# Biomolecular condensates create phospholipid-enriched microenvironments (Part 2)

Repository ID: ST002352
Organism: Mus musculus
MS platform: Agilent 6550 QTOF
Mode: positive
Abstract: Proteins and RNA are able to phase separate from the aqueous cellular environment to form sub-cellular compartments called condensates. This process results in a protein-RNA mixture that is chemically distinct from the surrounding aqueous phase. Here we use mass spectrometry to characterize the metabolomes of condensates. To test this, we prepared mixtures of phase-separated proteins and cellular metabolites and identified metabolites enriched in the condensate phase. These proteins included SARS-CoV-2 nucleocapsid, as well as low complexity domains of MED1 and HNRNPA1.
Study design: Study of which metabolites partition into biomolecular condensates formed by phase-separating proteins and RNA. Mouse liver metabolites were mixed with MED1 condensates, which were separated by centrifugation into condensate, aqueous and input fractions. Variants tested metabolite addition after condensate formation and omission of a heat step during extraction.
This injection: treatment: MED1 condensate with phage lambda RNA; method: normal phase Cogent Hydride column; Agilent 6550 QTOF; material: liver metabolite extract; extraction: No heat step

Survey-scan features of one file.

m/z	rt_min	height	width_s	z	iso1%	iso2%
217.1	3.10	3.2e4	13	-	-	-
212.2	3.10	2.4e4	13	-	-	-
233.1	3.12	2.6e4	12	-	-	-
948.7	3.12	2.2e4	9	-	-	-
639.1	3.12	1.8e4	34	-	-	-
968.1	3.17	1.6e4	10	-	-	-
301.2	3.19	2.8e4	13	-	-	-
860.7	3.25	1.8e4	9	-	-	-
558.1	3.30	1.9e4	7	-	-	-
266.1	3.32	3.0e4	13	-	-	-
301.2	3.38	2.6e4	25	-	-	-
121.1	3.42	3.4e4	33	-	-	-
266.1	3.44	2.1e4	11	-	-	-
287.2	3.47	2.0e4	6	-	-	-
246.2	3.47	1.7e4	15	-	-	-
329.2	3.53	1.9e4	13	-	-	-
174.1	3.58	1.9e4	11	-	-	-
553.2	3.70	2.4e4	9	-	-	-
250.1	3.70	2.2e4	7	-	-	-
877.2	3.77	2.4e4	13	-	-	-
129.1	3.81	2.0e4	20	-	-	-
654.3	4.01	2.5e4	9	-	-	-
241.2	4.49	2.4e4	5	-	-	-
241.2	4.59	2.6e4	35	-	-	-
269.2	4.64	2.8e4	36	-	-	-
342.0	4.72	2.6e4	26	-	-	-
213.2	4.72	2.4e4	8	-	-	-
283.2	4.74	2.1e4	12	-	-	-
227.2	4.79	2.9e4	42	-	-	-
255.2	4.79	2.6e4	39	-	-	-
609.1	4.79	2.5e4	23	-	-	-
313.3	4.79	2.3e4	14	-	-	-
255.2	4.82	3.0e4	39	-	-	-
299.3	4.82	2.3e4	20	-	-	-
285.2	4.82	2.1e4	9	-	-	-
297.2	4.84	2.5e4	25	-	-	-
61.0	4.87	3.1e4	48	-	-	-
353.2	4.89	2.6e4	31	-	-	-
931.2	4.92	2.8e4	24	-	-	-
152.1	4.99	2.8e4	36	-	-	-
925.2	5.12	2.9e4	25	-	-	-
168.0	5.24	2.9e4	8	-	-	-
992.2	5.35	2.7e4	6	-	-	-
638.1	5.45	2.7e4	11	-	-	-
333.1	5.54	3.1e4	41	-	-	-
289.1	5.60	2.4e4	9	-	-	-
418.2	6.68	2.7e4	5	-	-	-
837.2	6.78	2.5e4	12	-	-	-
418.2	7.11	2.8e4	6	-	-	-
284.1	7.12	3.2e4	12	-	-	-
332.1	7.19	2.6e4	35	-	-	-
520.3	7.45	3.3e4	6	-	-	-
59.1	7.69	2.7e4	10	-	-	-
608.1	8.15	3.1e4	17	-	-	-
901.2	8.18	2.6e4	24	-	-	-
136.1	8.31	3.3e4	5	-	-	-
188.1	8.50	2.7e4	8	-	-	-
144.1	8.50	2.6e4	5	-	-	-
546.3	8.60	3.0e4	6	-	-	-
901.2	8.60	1.9e4	6	-	-	-
360.2	8.61	2.5e4	6	-	-	-
374.3	8.61	2.4e4	6	-	-	-
388.3	8.61	2.3e4	5	-	-	-
416.3	8.61	2.3e4	4	-	-	-
390.2	8.61	2.1e4	5	-	-	-
145.1	8.61	2.1e4	4	-	-	-
430.3	8.61	2.0e4	4	-	-	-
391.3	8.61	2.0e4	5	-	-	-
402.3	8.63	2.3e4	4	-	-	-
399.4	8.64	3.1e4	5	-	-	-
374.3	8.79	2.6e4	6	-	-	-
145.1	8.79	2.0e4	7	-	-	-
382.1	8.81	3.2e4	6	-	-	-
360.2	8.81	2.4e4	6	-	-	-
388.3	8.81	2.4e4	7	-	-	-
444.4	8.81	2.2e4	4	-	-	-
430.3	8.81	2.1e4	5	-	-	-
391.3	8.81	2.1e4	6	-	-	-
416.3	8.81	1.8e4	4	-	-	-
322.1	8.83	3.1e4	7	-	-	-
546.3	8.83	3.0e4	8	-	-	-
390.2	8.83	2.2e4	5	-	-	-
402.3	8.83	2.2e4	6	-	-	-
888.6	8.89	3.0e4	9	-	-	-
858.5	8.98	3.3e4	6	-	-	-
174.1	9.01	3.0e4	11	-	-	-
852.2	9.03	2.2e4	15	-	-	-
834.5	9.11	2.0e4	4	-	-	-
172.1	9.12	2.6e4	4	-	-	-
286.1	9.12	2.2e4	4	-	-	-
173.1	9.12	2.2e4	50	-	-	-
146.0	9.12	2.1e4	5	-	-	-
269.2	9.14	2.1e4	50	-	-	-
324.1	9.16	2.3e4	9	-	-	-
241.2	9.17	2.2e4	50	-	-	-
440.1	9.21	1.8e4	5	-	-	-
734.6	9.22	3.1e4	8	-	-	-
255.2	9.22	2.1e4	32	-	-	-
332.1	9.24	2.8e4	5	-	-	-
402.3	9.24	2.3e4	6	-	-	-
